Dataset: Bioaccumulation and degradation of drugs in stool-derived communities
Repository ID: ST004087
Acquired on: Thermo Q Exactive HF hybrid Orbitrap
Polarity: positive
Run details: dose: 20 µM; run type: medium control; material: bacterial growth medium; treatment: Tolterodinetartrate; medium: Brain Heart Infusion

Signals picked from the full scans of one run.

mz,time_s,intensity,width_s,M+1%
345.2133,156,1.9e6,2,-
391.1977,156,1.5e6,2,-
664.3278,156,1.4e6,2,38
776.3466,156,1.4e6,2,43
400.2190,156,1.2e6,7,-
337.1609,156,1.2e6,2,-
471.1891,156,1.0e6,3,-
447.2602,156,9.9e5,2,-
395.2031,156,8.2e5,2,-
429.2347,156,7.8e5,2,-
365.1924,156,7.7e5,2,-
527.3192,156,7.5e5,2,-
366.1651,156,7.4e5,3,-
417.2341,156,6.8e5,4,-
739.4351,156,5.7e5,2,-
378.1688,156,5.0e5,2,-
399.2241,156,4.8e5,2,-
377.1923,156,4.6e5,3,-
557.3294,156,4.6e5,2,-
88.0761,156,4.3e5,13,-
322.1433,156,4.2e5,2,-
380.1812,156,4.1e5,3,-
359.1431,156,4.1e5,3,-
202.1228,156,3.8e5,25,-
497.2545,156,3.8e5,2,-
278.1171,156,3.4e5,2,-
413.2026,156,3.1e5,2,-
129.1024,157,3.3e6,2,-
304.1867,157,2.6e6,2,-
351.1764,157,2.4e6,4,16
401.2873,157,2.1e6,4,20
578.2491,157,1.7e6,2,37
190.1075,157,1.6e6,4,-
373.2082,157,1.3e6,5,-
148.0427,157,1.2e6,2,-
368.2295,157,7.8e5,4,-
157.0972,157,7.5e5,3,-
471.2562,157,6.4e5,3,-
776.4264,157,5.6e5,2,-
419.2441,157,5.3e5,3,-
405.1803,157,5.1e5,2,-
184.0718,157,5.1e5,2,-
240.1345,157,5.1e5,3,-
471.2210,157,5.0e5,2,-
417.1920,157,4.9e5,2,-
148.0605,157,4.7e5,4,-
470.2611,157,4.0e5,3,-
431.2503,157,3.4e5,5,-
313.1144,157,3.2e5,4,-
644.3035,157,3.1e5,4,-
245.0770,157,4.3e6,2,-
283.1270,157,3.4e6,3,12
127.0504,157,3.1e6,2,-
387.2715,157,2.4e6,2,-
258.1450,157,2.3e6,2,-
385.2197,157,2.1e6,2,-
302.1712,157,1.7e6,3,-
447.2449,157,9.7e5,2,-
594.3244,157,8.5e5,2,-
632.3220,157,7.4e5,2,-
435.2459,157,5.9e5,2,-
210.0763,157,5.8e5,2,-
505.2149,157,5.5e5,2,-
568.2731,157,5.3e5,2,-
288.1190,157,5.1e5,2,-
310.1399,157,4.5e5,3,-
446.2613,157,4.5e5,5,-
284.1607,157,3.9e5,3,-
272.1243,157,3.8e5,2,-
188.1051,157,3.7e5,2,-
169.0972,157,4.3e6,2,8
217.0821,157,4.0e6,2,-
407.2289,157,1.7e6,3,22
506.2985,157,1.5e6,4,28
336.1586,157,1.3e6,2,-
477.2197,157,1.1e6,2,-
285.1446,157,1.0e6,4,-
604.3191,157,9.2e5,3,-
112.0998,157,8.7e5,2,-
355.1979,157,8.4e5,2,-
65.2855,157,7.8e5,3,-
152.0707,157,7.7e5,2,-
409.1822,157,7.5e5,2,-
413.2395,157,7.4e5,5,-
366.1779,157,7.1e5,3,-
256.1292,157,6.7e5,2,-
520.2979,157,6.6e5,2,-
521.2820,157,6.6e5,2,-
513.3035,157,6.5e5,2,-
821.3870,157,5.8e5,2,-
65.2865,157,5.6e5,3,-
785.4400,157,4.9e5,2,-
122.0814,157,4.1e5,2,-
290.1712,158,4.6e6,6,13
856.4414,158,4.5e6,2,42
303.1454,158,3.8e6,2,-
312.1112,158,2.4e6,5,-
247.1404,158,2.2e6,2,-
763.9141,158,1.6e6,4,85
761.4364,158,1.6e6,2,66
408.1982,158,8.9e5,4,-
848.9298,158,7.7e5,2,62
878.4230,158,7.5e5,2,61
534.2601,158,5.3e5,2,-
329.1457,158,5.2e5,6,-
360.1401,158,4.5e5,2,-
376.1543,158,4.1e5,2,-
600.2668,158,3.9e5,2,-
356.1929,158,3.7e5,2,-
272.1355,158,3.6e5,2,-
279.1375,158,4.0e6,3,-
277.0855,158,3.4e6,2,13
578.2857,158,2.7e6,2,32
280.0906,158,1.4e6,2,-
393.2496,158,7.4e5,2,-
430.3026,158,6.5e5,10,-
265.1219,158,6.5e5,2,-
228.0979,158,6.1e5,2,-
517.2625,158,5.2e5,2,-
484.3249,158,4.6e5,8,-
626.8693,158,4.4e5,2,-
145.0972,158,4.3e5,2,-
331.1615,158,4.3e5,2,-
289.1872,158,3.4e5,2,-
366.2139,159,3.3e6,3,-
337.6793,159,2.3e6,2,33
436.2166,159,1.6e6,6,-
504.2464,159,1.5e6,3,34
239.1504,159,1.0e6,3,-
171.0765,159,9.7e5,2,-
341.1822,159,8.4e5,2,-
340.1984,159,5.6e5,4,-
241.0818,159,5.4e5,2,-
280.1295,159,5.2e5,2,-
298.1378,159,5.1e5,5,-
519.3142,159,4.9e5,2,-
320.1243,159,4.8e5,2,-
535.2509,159,4.8e5,2,-
385.0737,159,4.8e5,2,-
465.2020,159,4.3e5,2,-
355.1613,159,4.2e5,2,-
507.2127,159,3.9e5,2,-
114.1029,159,3.8e5,4,-
466.2075,159,3.2e5,3,-
239.1027,159,4.6e6,3,16
276.1556,159,4.3e6,5,16
237.0905,159,3.9e6,2,7
347.1564,159,1.8e6,2,-
528.2658,159,1.7e6,2,-
130.0500,159,1.5e6,7,-
84.0812,159,1.4e6,4,-
194.1653,159,1.3e6,2,-
128.0708,159,1.2e6,9,-
433.1933,159,1.1e6,2,-
198.0737,159,1.1e6,2,-
447.2277,159,9.2e5,2,-
104.5818,159,9.1e5,2,-
74.9269,159,9.0e5,3,-
259.1290,159,8.9e5,6,-
216.0982,159,7.9e5,2,-
300.1668,159,6.9e5,3,-
403.2188,159,6.8e5,9,-
147.0766,159,6.2e5,4,-
65.0394,159,5.7e5,2,-
435.2719,159,5.3e5,5,-
500.2713,159,4.6e5,7,-
65.0405,159,4.6e5,3,-
74.9282,159,4.6e5,3,-
126.0916,159,4.5e5,2,-
107.0611,159,4.5e5,2,-
272.1719,159,4.3e5,2,-
315.1553,159,4.0e5,8,-
168.5851,159,3.7e5,3,-
440.2506,159,4.4e6,2,23
130.0864,159,3.3e6,2,-
112.0760,159,2.3e6,2,-
158.0813,159,2.1e6,2,-
619.3278,159,2.0e6,4,31
350.1382,159,1.4e6,2,-
559.3213,159,1.3e6,2,-
307.1613,159,8.8e5,2,-
852.4970,159,8.2e5,2,-
201.1235,159,8.1e5,8,-
234.1451,159,7.0e5,2,-
547.2512,159,5.6e5,2,-
110.0604,159,5.3e5,3,-
400.1983,159,5.2e5,2,-
318.1297,159,4.7e5,2,-
308.1606,159,4.7e5,2,-
269.1244,159,4.4e5,8,-
123.0555,159,4.4e5,23,-
517.2977,159,3.8e5,2,-
359.2655,160,4.1e6,3,19
331.1977,160,3.9e6,3,12
264.1014,160,1.8e6,2,-
133.0740,160,1.8e6,2,-
458.2613,160,1.6e6,4,-
262.1288,160,1.4e6,5,-
374.1384,160,1.2e6,2,-
366.1639,160,1.1e6,3,33
531.2777,160,8.7e5,2,-
488.2715,160,8.7e5,3,-
131.0817,160,8.5e5,2,-
445.2296,160,8.3e5,4,-
254.1864,160,8.0e5,2,-
314.1712,160,7.2e5,5,-
342.2140,160,6.6e5,2,-
215.1027,160,6.3e5,5,-
114.0664,160,6.3e5,6,-
350.1746,160,6.2e5,2,-
265.0587,160,5.8e5,2,-
407.2654,160,5.6e5,4,-
474.2562,160,5.2e5,10,-
255.1454,160,4.9e5,2,-
442.1937,160,4.6e5,2,-
812.4517,160,4.0e5,2,-
725.3839,160,3.4e5,2,-
575.2826,160,4.3e6,4,30
198.0875,160,3.7e6,2,-
281.1134,160,2.3e6,3,-
279.1011,160,2.2e6,2,-
465.2822,160,1.6e6,4,23
401.2034,160,1.2e6,3,-
91.0524,160,1.2e6,2,-
310.1674,160,1.2e6,4,37
164.0919,160,7.9e5,4,-
687.3561,160,6.5e5,2,-
275.1239,160,6.3e5,2,-
254.1114,160,6.2e5,2,-
433.2295,160,5.9e5,4,-
615.3339,160,4.8e5,2,-
129.0549,160,4.5e5,3,-
412.1828,160,4.5e5,2,-
86.0443,160,4.2e5,2,-
767.3565,160,3.9e5,2,-
387.1880,160,3.6e5,2,-
69.8116,160,3.5e5,2,-
244.1294,161,4.7e6,4,13
373.2812,161,2.6e6,4,-
527.2468,161,2.5e6,2,-
157.0609,161,2.1e6,2,-
562.2543,161,1.7e6,2,-
325.1491,161,8.6e5,3,-
195.1130,161,6.7e5,2,-
388.2078,161,5.5e5,5,-
423.2352,161,4.9e5,2,-
464.2147,161,4.8e5,2,-
549.2279,161,4.5e5,2,-
266.1600,161,3.7e5,2,-
498.3403,161,3.6e5,2,-
306.1660,161,4.1e6,3,12
277.1396,161,1.7e6,5,-
233.1499,161,1.5e6,3,-
268.1271,161,1.4e6,2,-
546.2770,161,1.1e6,2,34
133.0609,161,1.0e6,3,-
388.1353,161,9.2e5,2,-
527.2820,161,8.4e5,4,-
382.2453,161,7.3e5,2,-
589.3191,161,6.4e5,3,-
499.2886,161,6.4e5,4,-
340.1498,161,6.4e5,4,-
182.9853,161,5.3e5,19,-
308.1276,161,4.8e5,4,-
245.0970,161,4.0e5,3,-
242.1138,161,4.0e5,2,-
543.3146,161,3.6e5,5,-
271.1290,161,1.4e6,2,-
276.1379,161,7.3e5,3,-
491.2832,161,6.3e5,2,-
61.5356,161,4.4e5,2,-
485.2721,161,4.0e5,8,-
411.2242,161,3.5e5,2,-
61.5365,161,3.3e5,3,-
540.3178,161,3.2e5,4,-
290.1712,162,4.1e6,2,11
497.2724,162,3.8e6,2,28
83.0608,162,2.4e6,2,-
528.2306,162,2.3e6,2,27
280.2021,162,1.5e6,3,-
374.2035,162,1.5e6,2,-
118.0614,162,1.4e6,2,-
67.2895,162,8.4e5,2,-
530.2945,162,8.2e5,2,-
363.1513,162,7.8e5,2,-
415.2189,162,7.1e5,4,-
460.2405,162,6.8e5,5,-
492.2668,162,6.7e5,4,-
462.2566,162,6.2e5,2,-
671.3512,162,6.0e5,2,65
199.1079,162,5.9e5,3,-
302.1713,162,5.7e5,3,-
67.2906,162,5.6e5,2,-
565.2622,162,5.6e5,4,-
425.2509,162,4.9e5,5,-
459.2449,162,4.8e5,4,-
125.0712,162,4.4e5,8,-
235.1190,162,4.2e5,13,-
239.1140,162,4.0e5,4,-
367.1978,162,3.9e5,3,-
524.2463,162,3.9e5,2,-
270.1576,162,3.9e5,4,-
330.1666,162,3.7e5,3,-
369.1761,162,3.6e5,4,-
372.1880,162,3.6e5,3,-
312.1536,162,3.2e5,2,-
437.2033,162,4.2e6,3,27
755.3942,162,4.0e6,2,41
214.1187,162,2.2e6,2,-
423.1979,162,2.1e6,3,21
278.1167,162,1.7e6,2,-
362.1923,162,1.5e6,4,-
646.3403,162,1.1e6,2,-
635.2831,162,1.1e6,3,27
328.1981,162,7.8e5,2,-
391.2190,162,7.8e5,2,-
418.2296,162,7.7e5,2,-
244.1657,162,7.3e5,2,-
472.2401,162,6.7e5,11,-
360.1875,162,6.0e5,2,-
206.1024,162,5.8e5,2,-
385.2083,162,5.6e5,4,-
508.2403,162,5.5e5,4,-
98.0604,162,4.9e5,2,-
273.1447,162,4.7e5,12,-
603.2808,162,4.5e5,2,-
777.3744,162,4.5e5,2,-
210.0432,162,4.3e5,2,-
563.3036,162,4.3e5,2,-
451.2658,162,3.9e5,5,-
338.1467,162,3.9e5,2,-
337.1996,162,3.8e5,2,-
504.2660,162,3.6e5,2,-
337.1495,162,3.5e5,3,-
329.0054,162,3.3e5,16,-
315.1663,163,4.0e6,2,12
466.2276,163,3.8e6,3,22
348.1768,163,3.5e6,4,17
456.3184,163,2.2e6,4,27
311.1239,163,1.6e6,2,-
84.0448,163,1.5e6,3,-
333.1768,163,1.3e6,6,-
879.4567,163,1.1e6,2,-
373.2559,163,1.1e6,2,-
361.2084,163,1.0e6,5,-
506.2346,163,9.1e5,2,-
513.3396,163,8.7e5,2,-
121.0627,163,8.4e5,2,-
892.4473,163,8.3e5,2,89
419.2141,163,8.3e5,3,-
377.2033,163,8.2e5,6,-
419.2432,163,7.3e5,2,-
432.2457,163,6.9e5,4,-
529.2980,163,5.9e5,5,-
404.2142,163,5.9e5,4,-
259.1407,163,5.9e5,2,-
606.2981,163,5.8e5,2,-
251.1140,163,5.7e5,2,-
577.3355,163,5.6e5,2,-
461.2242,163,5.2e5,4,-
458.3091,163,4.7e5,10,-
586.3201,163,4.5e5,4,-
399.2241,163,4.4e5,4,-
143.0816,163,4.2e5,2,-
61.7816,163,3.8e5,4,-
70.0352,163,3.5e5,2,-
244.0939,163,4.5e6,4,-
304.1505,163,4.0e6,3,13
184.0718,163,2.6e6,2,-
381.1871,163,1.4e6,4,-
288.1556,163,9.4e5,2,-
260.1244,163,7.3e5,3,-
296.1242,163,7.2e5,2,-
545.2360,163,6.6e5,2,-
227.1390,163,6.4e5,3,-
665.3142,163,6.3e5,2,-
297.1085,163,6.2e5,2,-
158.1176,163,5.8e5,14,-
413.2030,163,5.4e5,3,-
503.2828,163,3.9e5,2,-
557.2930,163,3.7e5,5,-
111.0598,163,3.3e5,2,-
571.3089,163,2.0e6,2,34
488.2881,163,1.6e6,3,31
422.2136,163,1.6e6,3,-
134.0813,163,1.6e6,2,-
95.0607,163,1.5e6,3,-
337.1609,163,1.3e6,2,-
359.1928,163,1.2e6,3,-
284.1969,163,1.1e6,2,-
421.2559,163,8.0e5,2,-
835.4185,163,7.0e5,2,-
409.2198,163,7.0e5,2,-
152.0569,163,6.5e5,2,-
471.2566,163,6.2e5,9,-
272.1244,163,4.7e5,2,-
472.2047,163,4.6e5,3,-
438.2351,163,4.5e5,5,-
393.1784,163,4.2e5,2,-
188.0919,163,4.1e5,2,-
